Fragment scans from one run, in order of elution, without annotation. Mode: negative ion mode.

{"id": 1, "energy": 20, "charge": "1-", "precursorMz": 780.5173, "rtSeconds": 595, "mz": [234.051, 245.149, 259.993, 281.247, 314.034, 343.228, 416.250, 462.296, 693.025, 780.515], "intensity": [385, 350, 254, 310, 256, 761, 261, 330, 250, 999]}

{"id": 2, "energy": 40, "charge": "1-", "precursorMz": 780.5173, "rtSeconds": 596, "mz": [113.096, 114.101, 178.993, 297.187, 315.195, 405.012, 429.975, 456.990, 467.016, 512.999], "intensity": [946, 891, 991, 930, 999, 984, 845, 757, 994, 987]}

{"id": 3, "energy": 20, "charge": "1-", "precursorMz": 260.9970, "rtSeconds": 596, "mz": [125.097, 143.089, 143.127, 153.016, 176.999, 199.894, 211.248, 230.101, 241.004, 261.001], "intensity": [823, 140, 114, 303, 456, 101, 98, 154, 999, 679]}

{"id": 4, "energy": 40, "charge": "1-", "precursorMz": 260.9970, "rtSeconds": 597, "mz": [108.966, 145.965, 146.015, 155.821, 158.838, 160.146, 166.034, 228.065, 230.982, 251.018], "intensity": [714, 999, 728, 856, 857, 928, 999, 920, 793, 722]}

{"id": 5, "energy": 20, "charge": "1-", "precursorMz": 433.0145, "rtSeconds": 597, "mz": [127.039, 157.048, 159.989, 227.047, 229.000, 240.988, 249.016, 308.998, 316.979, 344.975], "intensity": [604, 647, 363, 999, 356, 927, 598, 361, 345, 576]}

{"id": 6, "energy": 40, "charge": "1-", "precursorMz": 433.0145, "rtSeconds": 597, "mz": [125.058, 196.114, 198.996, 204.998, 223.000, 224.991, 228.996, 240.987, 243.005, 328.976], "intensity": [999, 371, 398, 368, 539, 494, 610, 510, 428, 465]}

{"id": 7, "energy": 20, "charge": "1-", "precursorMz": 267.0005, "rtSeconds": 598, "mz": [116.991, 128.147, 131.048, 132.114, 145.189, 159.023, 180.992, 182.994, 218.993, 226.996], "intensity": [558, 258, 256, 129, 81, 71, 379, 269, 999, 544]}

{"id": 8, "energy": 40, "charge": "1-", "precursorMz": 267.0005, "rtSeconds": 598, "mz": [109.064, 152.900, 177.006, 178.902, 188.076, 215.103, 229.932, 238.863, 258.174, 260.823], "intensity": [451, 327, 328, 390, 354, 531, 490, 999, 327, 328]}

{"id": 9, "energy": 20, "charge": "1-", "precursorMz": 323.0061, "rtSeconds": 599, "mz": [155.994, 176.981, 191.013, 210.030, 214.991, 218.988, 219.010, 242.987, 255.006, 279.236], "intensity": [631, 730, 386, 440, 837, 720, 700, 788, 316, 999]}

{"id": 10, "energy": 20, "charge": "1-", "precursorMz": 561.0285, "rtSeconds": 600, "mz": [112.984, 139.078, 143.069, 154.998, 167.013, 318.984, 376.999, 437.090, 514.489, 515.324], "intensity": [999, 704, 694, 615, 599, 543, 559, 444, 513, 866]}

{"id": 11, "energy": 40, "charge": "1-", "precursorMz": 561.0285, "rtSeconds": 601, "mz": [112.973, 180.025, 182.988, 184.984, 187.035, 199.003, 228.988, 251.129, 288.983, 336.989], "intensity": [510, 475, 471, 514, 748, 703, 461, 546, 397, 999]}

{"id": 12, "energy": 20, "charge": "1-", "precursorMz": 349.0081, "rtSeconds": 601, "mz": [112.117, 191.227, 195.053, 202.118, 213.992, 216.983, 241.002, 244.982, 285.138, 288.991], "intensity": [137, 259, 412, 226, 999, 645, 369, 605, 143, 613]}

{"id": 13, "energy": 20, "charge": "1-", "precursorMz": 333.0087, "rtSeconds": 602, "mz": [123.005, 140.991, 166.895, 168.987, 197.980, 204.988, 220.983, 272.983, 289.026, 292.991], "intensity": [863, 513, 154, 455, 769, 641, 581, 342, 876, 999]}

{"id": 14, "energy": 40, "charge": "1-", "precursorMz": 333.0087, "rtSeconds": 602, "mz": [127.965, 140.993, 181.006, 190.992, 198.997, 246.200, 253.276, 294.842, 316.743, 330.888], "intensity": [76, 518, 562, 999, 396, 85, 67, 67, 71, 71]}

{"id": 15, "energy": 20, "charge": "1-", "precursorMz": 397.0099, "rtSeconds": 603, "mz": [133.172, 159.007, 223.992, 248.995, 253.006, 256.998, 274.981, 287.984, 316.984, 317.001], "intensity": [601, 923, 999, 818, 539, 730, 635, 871, 572, 567]}

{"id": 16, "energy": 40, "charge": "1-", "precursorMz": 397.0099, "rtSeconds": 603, "mz": [122.893, 156.991, 182.002, 184.994, 207.008, 222.996, 233.000, 268.983, 290.002, 290.987], "intensity": [511, 635, 383, 392, 483, 276, 743, 797, 325, 999]}

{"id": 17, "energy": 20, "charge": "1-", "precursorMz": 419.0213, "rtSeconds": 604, "mz": [107.047, 220.992, 223.020, 254.979, 255.003, 283.062, 294.983, 295.009, 371.010, 372.991], "intensity": [514, 576, 480, 725, 999, 572, 509, 599, 519, 648]}

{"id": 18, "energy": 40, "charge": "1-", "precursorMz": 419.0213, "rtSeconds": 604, "mz": [176.987, 197.994, 214.995, 215.014, 228.994, 235.271, 290.976, 293.890, 295.876, 358.982], "intensity": [170, 614, 999, 378, 305, 107, 294, 287, 80, 231]}

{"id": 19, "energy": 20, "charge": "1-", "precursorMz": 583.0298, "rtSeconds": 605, "mz": [112.981, 138.053, 269.191, 358.993, 378.998, 418.978, 421.057, 482.978, 537.446, 565.449], "intensity": [723, 717, 967, 716, 999, 894, 923, 671, 659, 864]}

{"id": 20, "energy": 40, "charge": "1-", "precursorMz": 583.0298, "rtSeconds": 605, "mz": [118.995, 227.000, 235.010, 248.991, 333.996, 338.979, 352.989, 354.996, 377.004, 404.976], "intensity": [904, 885, 896, 904, 707, 718, 941, 787, 741, 999]}

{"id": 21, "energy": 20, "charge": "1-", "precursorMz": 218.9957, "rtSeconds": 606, "mz": [132.893, 142.991, 156.881, 156.991, 178.067, 185.832, 196.186, 198.835, 199.005, 202.795], "intensity": [110, 555, 84, 271, 66, 69, 58, 84, 999, 91]}

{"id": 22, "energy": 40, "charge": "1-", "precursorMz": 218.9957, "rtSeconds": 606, "mz": [111.914, 122.023, 134.836, 164.037, 174.145, 179.843, 198.163, 204.994, 214.808, 214.968], "intensity": [101, 56, 63, 44, 43, 43, 54, 43, 999, 39]}

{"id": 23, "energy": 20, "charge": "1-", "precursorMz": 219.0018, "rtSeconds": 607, "mz": [102.919, 127.098, 132.993, 143.010, 165.192, 170.985, 186.183, 198.979, 199.035, 213.874], "intensity": [98, 72, 691, 230, 133, 999, 149, 992, 62, 69]}

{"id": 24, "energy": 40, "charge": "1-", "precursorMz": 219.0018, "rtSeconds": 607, "mz": [103.070, 118.988, 136.960, 141.935, 164.963, 177.066, 195.845, 199.231, 211.992, 215.985], "intensity": [498, 999, 435, 404, 595, 529, 591, 809, 591, 380]}

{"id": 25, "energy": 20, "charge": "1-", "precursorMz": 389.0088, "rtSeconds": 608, "mz": [146.988, 155.031, 169.121, 227.200, 236.994, 241.008, 265.990, 280.983, 284.993, 369.674], "intensity": [984, 860, 455, 999, 529, 921, 474, 710, 542, 342]}

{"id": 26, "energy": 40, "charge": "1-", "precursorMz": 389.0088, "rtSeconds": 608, "mz": [124.979, 146.005, 147.004, 172.911, 188.005, 221.002, 221.073, 263.875, 266.758, 328.982], "intensity": [789, 241, 813, 197, 941, 999, 103, 257, 114, 387]}

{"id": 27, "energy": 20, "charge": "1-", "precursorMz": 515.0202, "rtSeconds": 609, "mz": [113.004, 259.019, 261.993, 284.994, 293.003, 301.107, 331.014, 351.000, 387.012, 411.007], "intensity": [782, 920, 995, 709, 680, 999, 944, 559, 733, 696]}

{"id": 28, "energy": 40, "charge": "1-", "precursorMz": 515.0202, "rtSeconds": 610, "mz": [112.998, 130.993, 142.992, 200.995, 211.002, 255.000, 291.001, 302.984, 303.023, 312.995], "intensity": [311, 356, 641, 273, 384, 327, 999, 298, 477, 332]}

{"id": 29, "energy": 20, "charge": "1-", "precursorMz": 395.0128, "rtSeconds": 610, "mz": [120.993, 134.983, 178.991, 180.992, 193.187, 258.979, 272.961, 306.977, 314.978, 334.993], "intensity": [730, 506, 322, 316, 999, 238, 576, 236, 588, 533]}

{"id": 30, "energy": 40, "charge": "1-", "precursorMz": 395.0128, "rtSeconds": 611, "mz": [141.002, 154.993, 202.994, 216.066, 216.983, 230.915, 231.000, 231.141, 242.991, 347.701], "intensity": [451, 608, 994, 689, 859, 555, 625, 307, 999, 833]}

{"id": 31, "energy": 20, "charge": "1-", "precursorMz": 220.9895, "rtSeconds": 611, "mz": [109.104, 113.998, 125.911, 130.849, 147.059, 147.092, 148.149, 189.026, 189.126, 210.976], "intensity": [480, 282, 768, 367, 367, 592, 282, 267, 310, 999]}

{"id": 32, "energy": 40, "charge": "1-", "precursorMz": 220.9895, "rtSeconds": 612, "mz": [104.997, 114.845, 116.999, 148.052, 148.078, 153.042, 158.820, 165.018, 190.971, 205.179], "intensity": [838, 259, 160, 999, 80, 64, 461, 68, 208, 82]}

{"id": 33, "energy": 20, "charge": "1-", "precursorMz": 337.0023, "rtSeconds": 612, "mz": [179.943, 185.042, 193.010, 204.988, 246.975, 248.992, 256.982, 260.994, 266.991, 275.927], "intensity": [331, 449, 293, 584, 322, 955, 241, 440, 999, 195]}

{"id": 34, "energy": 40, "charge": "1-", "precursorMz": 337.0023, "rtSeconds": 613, "mz": [100.113, 137.001, 152.992, 155.890, 156.990, 178.992, 183.229, 196.163, 277.002, 300.715], "intensity": [93, 320, 727, 76, 363, 999, 338, 714, 306, 61]}

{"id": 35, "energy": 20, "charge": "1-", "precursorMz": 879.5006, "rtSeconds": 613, "mz": [241.007, 277.218, 395.354, 480.090, 620.013, 653.010, 695.047, 753.532, 820.578, 879.506], "intensity": [175, 187, 140, 156, 151, 182, 145, 163, 156, 999]}

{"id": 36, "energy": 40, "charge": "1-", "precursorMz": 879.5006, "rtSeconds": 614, "mz": [124.984, 136.003, 152.996, 241.014, 277.217, 303.232, 387.003, 481.016, 555.006, 581.309], "intensity": [180, 181, 478, 276, 999, 273, 180, 265, 172, 187]}

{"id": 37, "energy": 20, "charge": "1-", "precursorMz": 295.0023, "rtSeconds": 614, "mz": [117.153, 151.019, 157.998, 173.082, 200.170, 214.990, 215.949, 254.989, 269.211, 288.058], "intensity": [93, 999, 141, 84, 82, 833, 88, 117, 82, 82]}

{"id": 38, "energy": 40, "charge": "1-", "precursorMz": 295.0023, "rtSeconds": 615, "mz": [145.986, 156.081, 176.916, 181.112, 199.840, 226.757, 244.979, 265.232, 277.720, 287.887], "intensity": [999, 317, 154, 129, 136, 325, 136, 228, 181, 182]}

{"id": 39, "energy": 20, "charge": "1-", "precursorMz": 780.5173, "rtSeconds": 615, "mz": [120.013, 133.103, 167.103, 227.090, 317.212, 319.227, 343.228, 418.273, 466.983, 720.544], "intensity": [744, 700, 676, 478, 830, 468, 999, 446, 537, 526]}

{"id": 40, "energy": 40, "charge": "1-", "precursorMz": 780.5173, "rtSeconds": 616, "mz": [196.040, 216.983, 263.013, 307.265, 325.009, 348.996, 414.995, 424.090, 457.027, 496.982], "intensity": [663, 832, 896, 999, 591, 759, 600, 520, 682, 611]}

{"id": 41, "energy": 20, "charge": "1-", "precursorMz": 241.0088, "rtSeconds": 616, "mz": [116.938, 127.047, 132.991, 146.103, 160.833, 173.012, 180.994, 196.166, 213.118, 228.012], "intensity": [229, 128, 999, 119, 110, 263, 891, 119, 101, 156]}

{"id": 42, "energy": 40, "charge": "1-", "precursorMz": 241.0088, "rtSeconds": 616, "mz": [100.078, 118.148, 133.041, 152.119, 176.945, 185.066, 191.231, 196.771, 203.995, 205.797], "intensity": [481, 642, 999, 547, 357, 289, 357, 309, 333, 287]}

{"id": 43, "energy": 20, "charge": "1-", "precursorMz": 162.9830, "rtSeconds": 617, "mz": [110.901, 115.000, 117.032, 129.073, 133.969, 134.154, 134.913, 145.914, 151.806, 156.929], "intensity": [50, 999, 40, 30, 40, 30, 45, 95, 30, 50]}

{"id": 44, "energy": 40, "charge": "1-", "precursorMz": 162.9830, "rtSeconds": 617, "mz": [100.967, 103.856, 104.982, 114.973, 115.869, 150.010, 155.928, 156.064, 156.155, 160.094], "intensity": [750, 562, 629, 999, 874, 531, 624, 625, 438, 437]}

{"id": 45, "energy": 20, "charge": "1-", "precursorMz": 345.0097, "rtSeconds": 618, "mz": [109.065, 111.003, 119.046, 145.047, 183.140, 218.990, 221.007, 233.016, 264.984, 304.978], "intensity": [382, 332, 312, 999, 347, 396, 609, 599, 350, 259]}

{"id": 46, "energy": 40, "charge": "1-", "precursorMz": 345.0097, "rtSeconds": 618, "mz": [114.998, 123.083, 125.097, 160.995, 220.072, 230.270, 237.113, 240.991, 249.001, 284.993], "intensity": [362, 146, 610, 693, 999, 114, 807, 349, 321, 326]}

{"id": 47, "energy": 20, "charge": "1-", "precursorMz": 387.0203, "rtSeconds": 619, "mz": [166.992, 202.989, 207.101, 222.996, 254.983, 299.987, 306.981, 346.988, 347.008, 369.188], "intensity": [840, 862, 999, 540, 518, 760, 661, 525, 777, 495]}

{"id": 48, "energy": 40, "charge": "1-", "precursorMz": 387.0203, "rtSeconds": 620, "mz": [109.064, 110.068, 128.007, 140.998, 199.012, 202.993, 205.124, 223.000, 231.023, 266.985], "intensity": [999, 871, 379, 287, 243, 479, 332, 466, 310, 253]}

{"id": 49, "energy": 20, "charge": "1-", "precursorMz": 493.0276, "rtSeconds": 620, "mz": [100.038, 264.987, 286.993, 294.016, 347.063, 348.971, 392.986, 449.277, 449.432, 474.978], "intensity": [706, 777, 649, 999, 484, 576, 522, 685, 809, 470]}

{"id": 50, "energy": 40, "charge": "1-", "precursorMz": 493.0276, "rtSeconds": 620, "mz": [108.964, 176.996, 186.997, 246.998, 280.003, 284.998, 299.985, 332.979, 363.813, 457.417], "intensity": [351, 654, 675, 566, 392, 743, 442, 547, 999, 663]}

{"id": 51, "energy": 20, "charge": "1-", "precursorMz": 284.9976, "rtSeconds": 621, "mz": [111.070, 113.025, 127.075, 166.993, 178.987, 200.993, 204.990, 216.988, 223.207, 244.980], "intensity": [90, 855, 797, 451, 646, 961, 450, 973, 999, 541]}

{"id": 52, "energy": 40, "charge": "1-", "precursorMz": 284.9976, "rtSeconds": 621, "mz": [130.009, 150.822, 156.990, 164.996, 168.988, 178.978, 183.913, 213.768, 257.901, 279.827], "intensity": [999, 71, 90, 626, 178, 539, 123, 110, 90, 97]}

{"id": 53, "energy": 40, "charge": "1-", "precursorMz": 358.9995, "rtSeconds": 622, "mz": [128.994, 133.065, 156.988, 178.998, 204.893, 213.055, 225.093, 227.102, 258.997, 278.983], "intensity": [439, 811, 605, 352, 784, 999, 611, 640, 411, 356]}

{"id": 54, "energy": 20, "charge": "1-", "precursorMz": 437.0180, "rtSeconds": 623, "mz": [105.022, 198.997, 220.000, 272.995, 279.997, 290.987, 312.005, 313.988, 316.985, 437.019], "intensity": [636, 925, 853, 999, 599, 604, 704, 569, 882, 613]}

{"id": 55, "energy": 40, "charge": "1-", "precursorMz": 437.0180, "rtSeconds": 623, "mz": [116.996, 173.000, 178.989, 200.993, 241.007, 256.972, 297.977, 318.981, 323.016, 356.971], "intensity": [270, 608, 999, 475, 487, 421, 439, 322, 504, 561]}

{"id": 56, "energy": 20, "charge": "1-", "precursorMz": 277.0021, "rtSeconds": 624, "mz": [104.996, 106.896, 152.183, 172.998, 197.002, 206.985, 210.150, 216.988, 221.166, 257.292], "intensity": [999, 40, 50, 507, 201, 63, 123, 336, 446, 86]}

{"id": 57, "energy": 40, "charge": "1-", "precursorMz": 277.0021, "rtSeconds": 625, "mz": [113.924, 116.996, 122.104, 128.995, 139.880, 140.994, 141.018, 186.983, 215.224, 221.109], "intensity": [67, 999, 95, 413, 67, 968, 97, 379, 100, 100]}

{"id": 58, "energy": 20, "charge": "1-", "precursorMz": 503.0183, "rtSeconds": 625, "mz": [194.835, 213.052, 244.950, 254.984, 277.008, 304.986, 342.985, 378.973, 463.089, 493.745], "intensity": [413, 541, 410, 637, 499, 429, 935, 999, 474, 415]}

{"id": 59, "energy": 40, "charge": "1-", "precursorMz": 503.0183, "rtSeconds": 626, "mz": [123.004, 166.988, 170.985, 222.997, 286.995, 288.992, 290.985, 310.992, 384.091, 450.898], "intensity": [467, 505, 721, 999, 596, 529, 822, 547, 847, 516]}

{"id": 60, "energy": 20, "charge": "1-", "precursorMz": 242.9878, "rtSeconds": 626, "mz": [112.043, 120.831, 164.817, 176.876, 181.154, 182.990, 194.990, 216.864, 236.788, 242.988], "intensity": [200, 336, 178, 208, 986, 138, 999, 138, 238, 928]}

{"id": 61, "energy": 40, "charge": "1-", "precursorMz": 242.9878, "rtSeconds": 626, "mz": [104.994, 114.147, 120.885, 121.006, 133.009, 166.038, 170.181, 176.086, 184.942, 197.122], "intensity": [999, 106, 106, 992, 106, 126, 91, 145, 107, 107]}

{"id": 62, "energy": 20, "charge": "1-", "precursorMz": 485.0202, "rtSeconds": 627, "mz": [154.995, 213.013, 264.993, 298.989, 320.007, 332.999, 339.006, 348.023, 441.280, 444.994], "intensity": [517, 999, 586, 549, 499, 522, 660, 669, 719, 670]}

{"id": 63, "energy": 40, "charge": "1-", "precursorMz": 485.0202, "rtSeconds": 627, "mz": [137.005, 218.985, 228.812, 239.202, 248.991, 252.987, 272.991, 301.993, 341.085, 364.978], "intensity": [811, 609, 978, 767, 921, 999, 652, 845, 446, 503]}

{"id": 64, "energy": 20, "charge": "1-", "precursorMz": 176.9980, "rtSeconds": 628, "mz": [105.989, 106.107, 106.979, 120.122, 123.947, 128.994, 129.035, 146.924, 147.920, 162.154], "intensity": [53, 48, 47, 105, 70, 999, 48, 76, 82, 70]}

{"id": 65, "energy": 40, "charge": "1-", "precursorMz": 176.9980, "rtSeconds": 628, "mz": [112.995, 122.984, 127.098, 127.950, 132.096, 151.027, 157.051, 160.871, 173.004, 175.004], "intensity": [747, 500, 379, 999, 389, 622, 687, 397, 635, 378]}

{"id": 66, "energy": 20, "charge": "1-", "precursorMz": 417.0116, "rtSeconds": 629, "mz": [101.023, 113.060, 120.992, 169.004, 181.006, 208.077, 264.989, 313.030, 328.989, 356.978], "intensity": [627, 544, 503, 999, 807, 731, 863, 548, 564, 564]}

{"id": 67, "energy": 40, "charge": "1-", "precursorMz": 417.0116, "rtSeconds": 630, "mz": [154.988, 172.997, 187.010, 197.993, 216.994, 233.000, 244.997, 252.984, 270.983, 355.365], "intensity": [217, 311, 458, 339, 191, 166, 164, 999, 324, 269]}

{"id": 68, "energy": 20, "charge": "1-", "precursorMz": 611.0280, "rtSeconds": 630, "mz": [152.999, 183.027, 239.025, 367.004, 370.010, 405.000, 407.013, 408.980, 431.037, 447.007], "intensity": [690, 891, 635, 738, 844, 719, 999, 829, 750, 685]}

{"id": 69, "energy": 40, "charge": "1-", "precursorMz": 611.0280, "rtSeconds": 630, "mz": [124.878, 158.984, 228.996, 269.269, 278.998, 282.989, 320.993, 373.012, 434.979, 440.973], "intensity": [662, 734, 707, 527, 569, 670, 999, 533, 516, 503]}

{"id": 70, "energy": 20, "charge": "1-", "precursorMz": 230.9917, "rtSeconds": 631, "mz": [140.993, 141.034, 157.832, 177.135, 189.188, 194.209, 207.020, 207.837, 210.997, 230.992], "intensity": [739, 90, 95, 140, 100, 80, 110, 155, 999, 337]}

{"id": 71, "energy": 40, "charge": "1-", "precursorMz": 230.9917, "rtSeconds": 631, "mz": [111.014, 127.165, 129.066, 140.840, 152.969, 192.083, 192.850, 201.824, 216.798, 218.037], "intensity": [999, 36, 64, 67, 51, 40, 43, 52, 194, 36]}

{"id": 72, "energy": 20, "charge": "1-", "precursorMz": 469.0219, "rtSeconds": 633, "mz": [112.985, 151.003, 278.981, 283.001, 284.993, 312.999, 365.337, 368.995, 388.979, 389.003], "intensity": [606, 551, 566, 481, 705, 585, 662, 908, 999, 738]}

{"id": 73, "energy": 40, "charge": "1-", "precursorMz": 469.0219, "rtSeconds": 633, "mz": [147.005, 154.990, 181.997, 214.004, 242.986, 245.022, 268.967, 282.981, 284.996, 304.997], "intensity": [649, 405, 218, 161, 198, 305, 516, 359, 494, 999]}

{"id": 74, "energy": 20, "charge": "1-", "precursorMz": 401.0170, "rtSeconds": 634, "mz": [113.057, 116.995, 215.088, 239.160, 256.986, 257.986, 300.993, 313.012, 332.998, 333.262], "intensity": [521, 813, 613, 296, 999, 680, 309, 561, 302, 432]}

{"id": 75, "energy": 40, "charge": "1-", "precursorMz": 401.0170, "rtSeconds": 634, "mz": [118.046, 140.995, 141.123, 176.992, 178.986, 192.991, 228.987, 237.014, 256.983, 272.972], "intensity": [827, 615, 251, 276, 421, 978, 373, 479, 616, 999]}

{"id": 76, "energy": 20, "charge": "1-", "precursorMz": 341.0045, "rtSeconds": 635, "mz": [136.044, 188.998, 210.977, 210.993, 216.988, 229.125, 236.999, 277.255, 295.306, 322.031], "intensity": [468, 484, 351, 546, 999, 455, 411, 488, 157, 253]}

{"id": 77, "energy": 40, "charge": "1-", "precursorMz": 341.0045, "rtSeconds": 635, "mz": [117.912, 120.958, 155.985, 166.993, 183.856, 209.027, 216.992, 218.985, 235.009, 287.901], "intensity": [479, 349, 664, 715, 163, 999, 415, 491, 995, 182]}

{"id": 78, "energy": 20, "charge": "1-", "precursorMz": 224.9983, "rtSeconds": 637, "mz": [114.996, 138.064, 152.153, 154.991, 155.053, 156.990, 174.979, 182.853, 184.998, 204.985], "intensity": [999, 134, 94, 816, 77, 481, 359, 67, 437, 667]}

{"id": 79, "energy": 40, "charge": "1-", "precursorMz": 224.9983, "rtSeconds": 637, "mz": [113.059, 124.854, 156.102, 158.120, 180.100, 186.197, 190.136, 194.243, 198.251, 208.971], "intensity": [500, 444, 777, 999, 444, 460, 500, 555, 449, 871]}

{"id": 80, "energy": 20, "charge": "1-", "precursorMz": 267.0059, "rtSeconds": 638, "mz": [136.025, 143.001, 154.993, 155.048, 160.979, 181.029, 198.999, 199.030, 223.021, 237.000], "intensity": [435, 267, 457, 314, 190, 336, 999, 112, 69, 100]}

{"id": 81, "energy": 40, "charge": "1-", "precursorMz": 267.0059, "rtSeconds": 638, "mz": [128.995, 131.877, 150.183, 161.929, 164.135, 198.922, 206.041, 223.073, 235.106, 245.273], "intensity": [999, 81, 116, 238, 126, 119, 81, 182, 94, 75]}

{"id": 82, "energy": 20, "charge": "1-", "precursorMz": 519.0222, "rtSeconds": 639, "mz": [113.059, 118.989, 153.000, 314.984, 315.002, 347.010, 354.997, 368.720, 375.001, 394.980], "intensity": [999, 522, 456, 663, 573, 685, 641, 639, 514, 771]}

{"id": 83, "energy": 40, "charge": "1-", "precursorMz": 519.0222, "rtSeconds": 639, "mz": [129.058, 130.991, 202.009, 294.981, 301.999, 328.983, 334.993, 343.004, 357.409, 398.988], "intensity": [693, 505, 584, 674, 502, 605, 482, 678, 734, 999]}

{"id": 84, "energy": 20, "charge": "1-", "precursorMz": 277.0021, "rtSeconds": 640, "mz": [143.147, 148.094, 178.992, 198.977, 207.066, 208.941, 216.988, 220.984, 221.016, 247.976], "intensity": [66, 216, 999, 842, 476, 66, 737, 544, 67, 79]}

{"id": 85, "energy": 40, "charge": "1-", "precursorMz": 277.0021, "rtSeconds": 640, "mz": [112.080, 121.079, 129.853, 139.129, 181.900, 186.022, 188.996, 227.749, 263.864, 273.823], "intensity": [178, 514, 142, 164, 128, 999, 510, 170, 120, 119]}

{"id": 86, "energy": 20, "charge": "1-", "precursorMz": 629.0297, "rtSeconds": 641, "mz": [180.988, 204.984, 299.012, 303.997, 358.997, 385.996, 402.004, 440.973, 457.000, 467.006], "intensity": [999, 906, 672, 714, 660, 723, 843, 854, 800, 664]}

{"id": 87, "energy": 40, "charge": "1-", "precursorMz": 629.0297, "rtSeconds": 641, "mz": [112.983, 243.004, 299.997, 305.007, 312.172, 314.981, 340.720, 364.999, 374.979, 379.039], "intensity": [999, 672, 674, 807, 785, 653, 623, 718, 715, 635]}

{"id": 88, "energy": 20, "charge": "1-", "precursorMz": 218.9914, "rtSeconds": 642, "mz": [104.993, 128.864, 130.987, 131.085, 135.003, 135.038, 171.043, 179.800, 185.202, 194.153], "intensity": [999, 87, 325, 242, 903, 88, 968, 305, 87, 175]}

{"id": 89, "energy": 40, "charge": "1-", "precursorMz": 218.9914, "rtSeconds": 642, "mz": [129.160, 133.057, 136.090, 147.114, 172.086, 186.093, 195.054, 197.855, 204.209, 217.095], "intensity": [551, 609, 899, 440, 991, 568, 445, 999, 664, 717]}

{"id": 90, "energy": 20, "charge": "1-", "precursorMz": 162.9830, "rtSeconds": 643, "mz": [104.919, 105.924, 124.885, 125.952, 128.075, 128.099, 137.860, 140.830, 150.136, 156.942], "intensity": [999, 540, 324, 432, 409, 378, 487, 523, 487, 703]}

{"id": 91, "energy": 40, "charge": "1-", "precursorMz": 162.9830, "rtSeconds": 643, "mz": [105.885, 107.934, 107.999, 116.957, 120.843, 123.924, 135.911, 138.961], "intensity": [102, 383, 288, 202, 202, 160, 188, 999]}

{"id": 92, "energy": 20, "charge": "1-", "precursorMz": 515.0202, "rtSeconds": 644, "mz": [178.991, 204.004, 232.981, 294.978, 303.024, 306.978, 350.995, 367.151, 455.008, 497.212], "intensity": [629, 475, 691, 477, 525, 854, 999, 695, 449, 499]}

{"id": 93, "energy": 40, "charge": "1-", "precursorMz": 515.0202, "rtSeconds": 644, "mz": [134.150, 142.989, 252.987, 283.003, 288.981, 305.250, 312.985, 320.978, 346.991, 350.986], "intensity": [609, 518, 863, 510, 999, 496, 811, 523, 473, 839]}

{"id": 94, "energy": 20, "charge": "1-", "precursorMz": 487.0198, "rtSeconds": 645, "mz": [122.001, 144.990, 209.982, 252.985, 302.981, 319.001, 322.994, 360.989, 427.001, 487.023], "intensity": [540, 593, 572, 494, 709, 532, 743, 698, 999, 543]}

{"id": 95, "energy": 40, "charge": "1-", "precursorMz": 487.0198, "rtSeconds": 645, "mz": [142.994, 172.985, 173.990, 176.082, 205.001, 265.093, 294.999, 310.281, 317.723, 342.981], "intensity": [959, 655, 506, 646, 744, 572, 999, 967, 494, 548]}

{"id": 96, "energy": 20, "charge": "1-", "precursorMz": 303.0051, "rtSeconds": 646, "mz": [106.086, 156.986, 200.994, 212.008, 217.026, 222.994, 223.024, 223.090, 234.990, 263.036], "intensity": [353, 503, 739, 999, 612, 343, 311, 176, 338, 476]}

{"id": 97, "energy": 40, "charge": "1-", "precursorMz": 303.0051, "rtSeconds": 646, "mz": [111.004, 119.004, 123.993, 126.974, 137.078, 146.988, 178.990, 207.922, 237.035, 266.315], "intensity": [604, 675, 620, 999, 82, 697, 630, 63, 73, 96]}

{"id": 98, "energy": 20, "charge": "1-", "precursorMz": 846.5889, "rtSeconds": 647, "mz": [144.014, 171.106, 187.094, 201.112, 218.898, 283.240, 463.009, 621.396, 661.518, 786.623], "intensity": [567, 999, 503, 532, 581, 615, 512, 647, 553, 631]}

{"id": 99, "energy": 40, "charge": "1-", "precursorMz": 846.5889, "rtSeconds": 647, "mz": [241.216, 242.220, 246.151, 282.252, 290.985, 295.225, 297.246, 303.235, 323.264, 330.249], "intensity": [966, 999, 354, 345, 391, 348, 330, 315, 399, 498]}

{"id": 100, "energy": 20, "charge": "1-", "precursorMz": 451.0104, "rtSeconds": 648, "mz": [118.990, 254.983, 283.004, 287.009, 295.001, 307.005, 366.364, 370.995, 410.984, 431.030], "intensity": [506, 518, 427, 999, 480, 942, 418, 545, 447, 552]}

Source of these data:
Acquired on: Agilent 6560 Ion Mobility
Run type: pooled QC
Method: negative mode, DDA, reversed phase lipidomics
Sample: chromatography: Reversed phase; Thermo Hypersil GOLD aQ (100 x 2.1mm,1.9um); material: Kidney
Dataset: Hypertonic stress promotes intracellular lipid accumulation via glutamine anaplerosis
